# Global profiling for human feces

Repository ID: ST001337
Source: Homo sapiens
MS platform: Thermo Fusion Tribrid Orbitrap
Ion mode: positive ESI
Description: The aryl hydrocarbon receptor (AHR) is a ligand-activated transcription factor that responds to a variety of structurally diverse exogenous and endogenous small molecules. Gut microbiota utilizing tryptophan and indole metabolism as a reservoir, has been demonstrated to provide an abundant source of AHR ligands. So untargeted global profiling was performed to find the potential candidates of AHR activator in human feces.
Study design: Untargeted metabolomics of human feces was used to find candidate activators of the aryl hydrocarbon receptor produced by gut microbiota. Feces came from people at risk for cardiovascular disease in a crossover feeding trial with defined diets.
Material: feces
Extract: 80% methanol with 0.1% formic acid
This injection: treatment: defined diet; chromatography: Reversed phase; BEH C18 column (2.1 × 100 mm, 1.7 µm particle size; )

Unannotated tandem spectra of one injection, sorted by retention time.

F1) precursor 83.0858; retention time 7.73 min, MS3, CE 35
{"peaks": [[81.1864, 15], [76.4438, 14], [76.3614, 12], [74.0487, 13], [74.0139, 13], [67.7999, 12], [64.6647, 14], [61.1177, 14], [59.2820, 13], [58.7410, 12], [58.3273, 13], [57.9420, 13], [55.7273, 14], [55.0544, 100], [53.6290, 13], [53.4641, 15], [52.9644, 14], [51.9372, 15]]}

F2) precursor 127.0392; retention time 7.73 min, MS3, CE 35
{"peaks": [[127.0390, 100], [123.1318, 5], [109.0280, 7], [102.4685, 4], [60.4124, 4], [55.0178, 4], [53.0388, 9]]}

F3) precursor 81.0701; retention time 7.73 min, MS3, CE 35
{"peaks": [[81.0701, 72], [79.0543, 100], [53.0390, 97], [50.3230, 40]]}

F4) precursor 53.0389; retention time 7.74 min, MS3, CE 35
{"peaks": [[53.0388, 68], [51.0231, 100]]}

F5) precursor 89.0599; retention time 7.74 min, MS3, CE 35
{"peaks": [[87.2143, 72], [84.2179, 77], [75.1120, 99], [68.4248, 81], [67.7926, 78], [66.8559, 90], [66.1845, 79], [65.9347, 76], [64.5941, 83], [62.9198, 83], [62.2188, 100], [60.0160, 86]]}

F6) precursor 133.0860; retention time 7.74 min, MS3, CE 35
{"peaks": [[125.7517, 100], [114.3121, 69], [108.5152, 73], [106.3581, 71], [102.3537, 81], [100.0794, 76], [93.8178, 72], [87.4805, 71], [87.0473, 95], [84.2909, 95], [83.6077, 88], [80.0677, 74], [76.9105, 73], [74.5089, 76], [73.0067, 72], [72.3022, 90], [65.5270, 69], [61.3598, 70]]}

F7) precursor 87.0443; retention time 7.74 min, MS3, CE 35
{"peaks": [[85.2776, 68], [82.8714, 65], [72.9834, 63], [71.9579, 84], [69.9325, 66], [67.4958, 75], [67.2835, 72], [65.7778, 80], [57.3584, 100], [55.9406, 82], [54.4275, 63], [54.0310, 72], [54.0236, 63], [51.7392, 87], [51.4056, 66], [51.3106, 69]]}

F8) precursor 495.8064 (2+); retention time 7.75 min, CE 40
{"peaks": [[177.1120, 6], [145.0864, 5], [133.0861, 39], [101.0600, 10], [99.0442, 4], [90.0634, 2], [89.0599, 100], [87.0443, 16], [83.0496, 2], [73.0287, 7], [59.0495, 2], [57.0337, 6]]}

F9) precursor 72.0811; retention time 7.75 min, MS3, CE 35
{"peaks": [[72.0810, 100], [70.0658, 18], [62.2426, 7], [57.0578, 26], [56.0499, 14], [55.0545, 16]]}

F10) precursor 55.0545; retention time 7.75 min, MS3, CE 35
{"peaks": [[52.5832, 71], [50.7306, 80], [50.1066, 100]]}

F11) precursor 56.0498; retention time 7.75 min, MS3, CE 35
{"peaks": [[56.0496, 100], [50.5013, 57]]}

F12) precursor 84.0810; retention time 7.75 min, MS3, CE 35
{"peaks": [[84.0809, 100], [82.0653, 8], [76.5340, 2], [63.7037, 2], [56.0496, 40], [55.0545, 7], [52.6619, 2]]}

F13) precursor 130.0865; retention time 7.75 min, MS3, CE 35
{"peaks": [[123.5182, 99], [55.9241, 100]]}

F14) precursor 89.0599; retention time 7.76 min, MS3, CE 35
{"peaks": [[87.4077, 74], [86.4809, 73], [86.0225, 97], [85.6472, 77], [84.8599, 70], [82.3119, 73], [73.0842, 76], [72.0816, 89], [69.9333, 83], [62.4109, 100], [60.9320, 79]]}

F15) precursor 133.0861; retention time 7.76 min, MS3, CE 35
{"peaks": [[89.0599, 100], [71.2592, 61]]}

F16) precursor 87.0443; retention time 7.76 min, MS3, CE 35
{"peaks": [[83.7352, 100], [73.6290, 66], [72.7776, 76], [68.6336, 78], [67.1965, 74], [66.9130, 73], [64.1637, 64], [63.0859, 74], [59.1679, 75], [59.0256, 85], [54.8504, 76], [54.0364, 64], [51.8270, 79], [51.2520, 77]]}

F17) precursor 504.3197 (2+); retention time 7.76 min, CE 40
{"peaks": [[177.1122, 6], [145.0858, 5], [133.0861, 39], [101.0599, 10], [99.0446, 3], [90.0633, 2], [89.0600, 100], [87.0443, 16], [73.0652, 3], [73.0287, 6], [57.0337, 7]]}

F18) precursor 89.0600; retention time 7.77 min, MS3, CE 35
{"peaks": [[84.7391, 90], [78.8297, 100]]}

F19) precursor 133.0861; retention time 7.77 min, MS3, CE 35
{"peaks": [[90.7378, 100], [85.6335, 98]]}

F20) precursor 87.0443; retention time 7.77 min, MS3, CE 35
{"peaks": [[70.7403, 100], [69.9102, 96]]}

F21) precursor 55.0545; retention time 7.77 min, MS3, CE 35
{"peaks": [[53.1245, 100], [50.2678, 94]]}

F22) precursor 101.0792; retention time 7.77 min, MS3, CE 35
{"peaks": [[73.8674, 100], [51.4119, 85]]}

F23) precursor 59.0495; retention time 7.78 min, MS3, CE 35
{"peaks": [[53.9538, 77], [50.8731, 100]]}

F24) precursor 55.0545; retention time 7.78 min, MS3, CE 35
{"peaks": [[51.7933, 100]]}

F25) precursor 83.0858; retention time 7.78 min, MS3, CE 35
{"peaks": [[74.0977, 80], [73.9480, 88], [72.2928, 75], [70.7904, 69], [70.1027, 94], [68.9950, 76], [67.8009, 85], [67.0007, 83], [66.6602, 66], [66.5321, 86], [62.5916, 78], [62.0574, 68], [61.6075, 75], [60.2449, 75], [55.4738, 85], [55.0550, 100], [52.0479, 71], [50.7171, 71]]}

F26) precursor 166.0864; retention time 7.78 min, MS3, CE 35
{"peaks": [[124.0763, 100], [107.0741, 28], [89.4599, 16], [58.3016, 16], [56.8220, 16]]}

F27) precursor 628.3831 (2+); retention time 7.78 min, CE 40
{"peaks": [[195.1228, 4], [177.1122, 6], [155.0702, 3], [151.0964, 3], [137.0596, 5], [133.0860, 39], [131.0702, 2], [113.0597, 4], [111.0442, 8], [99.0443, 5], [95.0493, 7], [90.0633, 2], [89.0599, 100], [87.0443, 25], [83.0495, 3], [81.0336, 4], [73.0286, 9], [69.0338, 2]]}

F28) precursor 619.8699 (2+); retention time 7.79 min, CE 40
{"peaks": [[195.1231, 2], [178.2814, 2], [177.1118, 5], [155.0705, 4], [151.0970, 2], [137.0596, 4], [133.0860, 36], [131.0705, 2], [113.0596, 4], [111.0442, 9], [99.0444, 5], [95.0494, 7], [89.0599, 100], [87.0443, 27], [83.0494, 3], [81.0337, 3], [73.0287, 10], [69.0338, 2]]}

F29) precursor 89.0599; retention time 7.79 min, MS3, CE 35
{"peaks": [[83.5931, 100], [81.8404, 91], [81.7351, 99], [79.0816, 88], [72.2660, 78], [70.8226, 77], [69.0048, 80]]}

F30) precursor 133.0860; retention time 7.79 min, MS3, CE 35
{"peaks": [[127.2299, 19], [126.5583, 18], [123.5376, 20], [123.0091, 18], [120.6007, 20], [119.8439, 20], [117.5168, 18], [110.5627, 19], [107.3253, 18], [99.4479, 20], [92.9130, 18], [91.0528, 19], [89.0599, 100], [87.8883, 20], [85.9684, 17], [85.2659, 19], [75.6900, 22], [67.9899, 21]]}

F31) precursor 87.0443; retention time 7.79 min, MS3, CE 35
{"peaks": [[85.0087, 75], [84.1597, 71], [83.9557, 74], [78.6053, 100], [73.2810, 79], [67.9489, 83], [67.1358, 70], [66.8006, 80], [66.6989, 68], [64.8523, 86], [63.8045, 79], [60.9229, 77], [59.0740, 80], [57.6860, 78], [55.3038, 82], [52.0407, 73], [50.8607, 68], [50.0181, 79]]}

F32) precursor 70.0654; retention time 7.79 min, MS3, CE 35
{"peaks": [[70.0654, 100], [53.4460, 7]]}

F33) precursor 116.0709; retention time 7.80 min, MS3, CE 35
{"peaks": [[76.1697, 100], [72.9969, 93], [68.9608, 91], [64.7731, 90]]}

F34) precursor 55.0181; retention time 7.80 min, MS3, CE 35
{"peaks": [[53.3933, 100], [52.0184, 97], [51.6639, 92], [50.0009, 93]]}

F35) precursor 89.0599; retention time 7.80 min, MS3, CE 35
{"peaks": [[74.3861, 100]]}

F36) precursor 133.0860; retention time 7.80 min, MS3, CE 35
{"peaks": [[102.8978, 24], [89.0603, 100]]}

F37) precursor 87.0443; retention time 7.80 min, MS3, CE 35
{"peaks": [[83.9333, 79], [77.7956, 78], [73.9509, 81], [73.8521, 77], [69.8572, 78], [67.1546, 73], [64.9555, 68], [63.9680, 91], [63.7857, 69], [61.9023, 67], [60.4902, 73], [60.1536, 100], [53.8877, 88]]}

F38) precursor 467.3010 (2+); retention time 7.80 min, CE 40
{"peaks": [[221.1385, 3], [199.1247, 3], [178.2729, 4], [177.1123, 10], [155.0992, 3], [133.0861, 42], [124.0807, 2], [117.0913, 3], [102.0678, 4], [90.0635, 2], [89.0600, 100], [87.0443, 14], [80.0547, 5], [73.0650, 3], [73.0287, 30], [58.0416, 4]]}

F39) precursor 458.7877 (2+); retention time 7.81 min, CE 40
{"peaks": [[178.2916, 3], [178.2715, 4], [177.1125, 8], [133.0861, 36], [124.0810, 3], [102.0677, 6], [89.0600, 100], [87.0443, 16], [80.0547, 6], [73.0651, 3], [73.0287, 31], [58.0416, 6]]}

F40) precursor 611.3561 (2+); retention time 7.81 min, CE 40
{"peaks": [[195.1233, 2], [180.1022, 3], [177.1125, 5], [155.0706, 3], [137.0597, 4], [133.0861, 36], [131.0705, 3], [113.0602, 4], [111.0442, 8], [99.0443, 5], [95.0494, 7], [89.0600, 100], [87.0443, 26], [83.0495, 3], [81.0337, 4], [73.0287, 9], [69.0339, 2], [55.0546, 4]]}

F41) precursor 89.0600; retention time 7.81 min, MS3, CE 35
{"peaks": [[79.9936, 94], [73.7161, 100], [64.2146, 96]]}

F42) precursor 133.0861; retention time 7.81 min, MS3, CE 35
{"peaks": [[74.1393, 99], [63.9250, 100]]}

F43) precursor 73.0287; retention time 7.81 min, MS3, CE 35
{"peaks": [[73.0290, 100], [71.2578, 37], [68.7176, 33], [66.9147, 39], [65.8591, 31], [65.2707, 39], [64.9796, 35], [63.7011, 37], [63.6659, 35], [63.5464, 34], [57.1992, 34], [56.7857, 34], [55.5807, 38], [54.7027, 36], [50.9986, 48]]}

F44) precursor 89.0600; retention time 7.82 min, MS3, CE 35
{"peaks": [[83.8170, 64], [82.4464, 88], [80.4726, 71], [78.3735, 69], [75.4958, 94], [73.6469, 76], [72.7305, 73], [71.1908, 68], [70.0247, 100], [69.3793, 70], [61.0854, 83]]}

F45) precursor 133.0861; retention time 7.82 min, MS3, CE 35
{"peaks": [[116.3404, 88], [114.4604, 85], [106.5919, 84], [106.5422, 79], [104.2185, 81], [103.1854, 81], [100.2377, 79], [96.6241, 100], [95.7695, 80], [95.3401, 88], [90.2978, 81], [89.0596, 88], [78.0186, 78], [72.7274, 92], [71.8129, 86], [64.8239, 94], [63.9386, 82], [62.5424, 79]]}

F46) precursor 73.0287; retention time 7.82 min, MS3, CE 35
{"peaks": [[73.0288, 100], [72.9796, 45]]}

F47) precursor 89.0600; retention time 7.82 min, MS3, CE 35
{"peaks": [[83.6202, 85], [82.4341, 81], [79.0975, 100], [78.7263, 74], [78.4180, 72], [71.1953, 88]]}

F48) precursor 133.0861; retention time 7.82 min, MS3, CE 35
{"peaks": [[123.1067, 88], [121.4639, 84], [121.0890, 77], [113.9408, 80], [111.7891, 80], [104.6934, 85], [103.5841, 94], [101.9898, 82], [101.0948, 78], [99.9548, 78], [95.6286, 90], [95.1547, 87], [88.4288, 92], [78.0188, 87], [74.7999, 83], [74.4424, 100], [72.6424, 92], [65.5874, 93]]}

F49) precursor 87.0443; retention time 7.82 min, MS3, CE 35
{"peaks": [[72.1909, 90], [54.8855, 100]]}

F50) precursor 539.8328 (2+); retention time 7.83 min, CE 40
{"peaks": [[178.2762, 2], [177.1121, 5], [145.0860, 4], [133.0861, 37], [101.0599, 9], [99.0442, 3], [90.0633, 2], [89.0599, 100], [87.0443, 18], [73.0651, 3], [73.0287, 7], [59.0494, 2], [57.0337, 5]]}

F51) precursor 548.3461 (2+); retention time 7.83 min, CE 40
{"peaks": [[177.1121, 6], [145.0862, 5], [133.0861, 39], [101.0599, 8], [99.0442, 3], [90.0631, 3], [89.0599, 100], [87.0443, 18], [73.0650, 2], [73.0287, 7], [59.0495, 2], [57.0337, 5]]}

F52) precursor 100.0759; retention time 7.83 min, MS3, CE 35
{"peaks": [[100.0758, 100], [56.0497, 54]]}

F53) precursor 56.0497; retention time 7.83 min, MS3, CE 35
{"peaks": [[56.0501, 100], [53.0531, 18], [52.9289, 19], [52.8381, 16], [52.2678, 16], [51.5345, 20]]}

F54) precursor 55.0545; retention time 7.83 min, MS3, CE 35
{"peaks": [[53.3688, 73], [51.7583, 100], [51.4244, 81], [50.7712, 61]]}

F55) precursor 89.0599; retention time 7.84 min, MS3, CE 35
{"peaks": [[84.7124, 72], [84.6743, 75], [82.8649, 89], [81.1133, 70], [80.5409, 68], [78.3260, 65], [75.8073, 68], [62.2397, 100]]}

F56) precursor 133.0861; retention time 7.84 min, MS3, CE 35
{"peaks": [[112.3257, 36], [106.1603, 32], [89.0601, 100], [87.4683, 31], [78.1739, 34]]}

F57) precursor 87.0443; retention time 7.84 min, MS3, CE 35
{"peaks": [[58.7151, 98], [55.8687, 100], [51.2066, 94]]}

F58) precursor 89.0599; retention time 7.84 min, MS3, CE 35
{"peaks": [[82.3439, 100], [76.3431, 96]]}

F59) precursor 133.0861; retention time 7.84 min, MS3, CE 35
{"peaks": [[128.2557, 16], [125.7346, 18], [125.4685, 15], [123.6991, 15], [122.7812, 17], [108.8285, 13], [108.6871, 13], [107.0394, 12], [101.1977, 14], [97.4107, 14], [89.0595, 100], [80.1067, 14], [78.4286, 13], [74.7611, 14], [69.3854, 15]]}

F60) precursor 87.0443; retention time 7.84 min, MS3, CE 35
{"peaks": [[83.6468, 100], [63.2263, 100], [52.6076, 97], [50.3015, 86]]}

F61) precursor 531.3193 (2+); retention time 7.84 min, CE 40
{"peaks": [[178.2727, 4], [177.1121, 6], [145.0861, 5], [133.0861, 40], [101.0599, 10], [99.0441, 3], [90.0633, 3], [89.0599, 100], [87.0443, 18], [73.0651, 2], [73.0287, 9], [59.0494, 3], [57.0338, 5]]}

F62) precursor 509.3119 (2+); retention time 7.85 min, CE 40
{"peaks": [[178.2788, 6], [177.1121, 6], [155.0707, 3], [133.0860, 35], [131.0704, 3], [111.0443, 7], [101.0601, 4], [99.0442, 15], [90.0629, 2], [89.0599, 100], [87.0443, 33], [83.0495, 9], [73.0652, 3], [73.0287, 11], [69.0337, 24], [59.0494, 3], [57.0338, 2], [55.0546, 3]]}

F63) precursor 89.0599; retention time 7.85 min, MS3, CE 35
{"peaks": [[86.8617, 79], [85.4949, 96], [85.3268, 79], [82.1279, 79], [80.0572, 84], [74.6877, 81], [72.0796, 100], [68.9739, 84], [68.3231, 94], [66.7095, 87]]}

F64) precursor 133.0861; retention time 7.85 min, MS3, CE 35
{"peaks": [[123.3792, 76], [120.6052, 89], [112.3085, 77], [105.3269, 73], [104.8845, 90], [98.6796, 72], [98.6627, 76], [97.0382, 88], [91.4049, 77], [89.3231, 100], [87.6508, 81], [87.0341, 83], [85.4128, 87], [75.3300, 75], [74.4554, 91], [64.5552, 100], [58.4528, 85], [58.4455, 83]]}

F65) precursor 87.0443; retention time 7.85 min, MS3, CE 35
{"peaks": [[84.0158, 74], [83.3740, 75], [82.5229, 87], [77.1976, 76], [76.4250, 74], [71.5617, 71], [70.7834, 97], [64.5138, 100], [63.6490, 88], [61.5144, 81], [60.1986, 83], [57.7887, 77], [57.1455, 77], [56.1645, 83], [51.3827, 73], [51.2322, 82], [51.1316, 80], [50.8947, 71]]}

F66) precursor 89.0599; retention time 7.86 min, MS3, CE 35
{"peaks": [[85.6272, 87], [83.9376, 77], [83.3639, 78], [80.7262, 77], [77.9833, 75], [68.5904, 80], [68.4199, 83], [61.7476, 100], [61.2023, 77]]}

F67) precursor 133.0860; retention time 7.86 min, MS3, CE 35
{"peaks": [[124.4815, 62], [124.2133, 73], [119.1220, 66], [108.6817, 66], [101.2634, 65], [96.2193, 65], [95.0135, 77], [94.1319, 67], [86.9946, 71], [83.7598, 72], [82.6811, 67], [76.9335, 63], [67.9553, 80], [64.8920, 66], [62.5200, 100], [61.7927, 65], [60.4081, 77], [58.0093, 70]]}

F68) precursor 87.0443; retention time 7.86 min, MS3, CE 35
{"peaks": [[79.7561, 91], [79.4085, 75], [79.2085, 89], [78.2381, 81], [72.7858, 88], [72.1678, 83], [70.0340, 85], [68.1762, 100], [68.0874, 72], [66.1656, 94], [62.9617, 82], [61.2582, 73], [60.7893, 84], [59.6200, 98], [53.3941, 89], [52.4205, 84], [50.8909, 90]]}

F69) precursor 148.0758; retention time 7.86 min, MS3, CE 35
{"peaks": [[148.0757, 41], [135.9159, 2], [120.0812, 11], [107.0364, 3], [106.0652, 100], [103.0547, 5], [95.0496, 7], [93.0700, 19], [92.0494, 3], [91.0545, 10], [79.0545, 7], [79.0286, 3], [77.0393, 7], [59.2615, 2], [58.6174, 2]]}

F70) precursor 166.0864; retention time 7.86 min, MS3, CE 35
{"peaks": [[166.0862, 34], [149.0957, 4], [148.1730, 7], [148.0770, 7], [120.0811, 5], [107.0735, 39], [106.0652, 100], [93.0575, 11], [71.1521, 5], [64.3897, 4], [55.6564, 4]]}

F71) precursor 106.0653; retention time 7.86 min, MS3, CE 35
{"peaks": [[106.0654, 100], [95.0495, 79], [80.0496, 28], [79.0547, 67], [77.0390, 73], [67.0418, 30], [51.2752, 19]]}

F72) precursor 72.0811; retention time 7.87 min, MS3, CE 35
{"peaks": [[72.0811, 100], [70.0653, 20], [69.4291, 6], [57.0576, 19], [56.0498, 16], [55.0546, 25]]}

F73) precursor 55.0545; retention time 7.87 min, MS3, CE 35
{"peaks": [[55.0542, 100], [52.3531, 66], [51.0904, 77]]}

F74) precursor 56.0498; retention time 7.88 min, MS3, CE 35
{"peaks": [[56.0498, 100], [53.6773, 63]]}
